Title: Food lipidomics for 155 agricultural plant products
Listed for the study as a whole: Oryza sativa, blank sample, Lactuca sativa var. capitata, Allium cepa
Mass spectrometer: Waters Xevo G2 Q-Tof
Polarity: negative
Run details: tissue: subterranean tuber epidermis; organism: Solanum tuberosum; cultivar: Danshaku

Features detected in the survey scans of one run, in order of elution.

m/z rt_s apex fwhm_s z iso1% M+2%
243.898 9 1.8e2 2 - - -
141.871 10 4.4e2 2 - - -
257.824 10 4.0e2 2 - - -
187.862 10 3.6e2 2 - - -
320.719 10 2.6e2 2 - - -
144.881 10 3.7e2 3 - - -
142.882 10 3.6e2 4 - - -
136.861 10 2.7e2 2 - - -
222.839 10 1.3e2 1 - - -
122.894 10 1.8e2 2 - - -
146.935 10 1.1e2 3 - - -
261.897 11 2.5e2 4 - - -
102.949 11 2.0e2 3 - - -
243.904 11 2.2e2 2 - - -
121.040 11 2.0e2 1 - - -
303.941 11 1.8e2 2 - - -
182.920 11 1.5e2 2 - - -
221.846 11 4.5e2 3 - - -
305.937 12 1.4e2 2 - - -
243.899 12 1.2e2 2 - - -
109.041 12 3.4e2 2 - - -
122.891 12 1.2e2 2 - - -
132.867 13 2.8e2 3 - - -
257.821 13 2.5e2 2 - - -
121.028 13 1.6e2 2 - - -
214.877 13 1.6e2 1 - - -
157.050 14 1.9e2 9 - - -
206.971 14 1.1e2 8 - - -
134.033 16 5.1e2 9 - - -
980.474 16 4.9e2 8 - - -
181.051 16 2.4e2 9 - - -
165.022 17 2.0e2 7 - - -
100.932 20 4.4e2 9 - - -
902.463 20 3.6e2 9 - - -
129.026 20 1.1e2 8 - - -
146.940 20 1.1e2 9 - - -
194.057 22 5.3e2 8 - - -
144.880 22 4.1e2 6 - - -
122.036 22 2.4e2 6 - - -
328.225 22 3.8e2 8 - - -
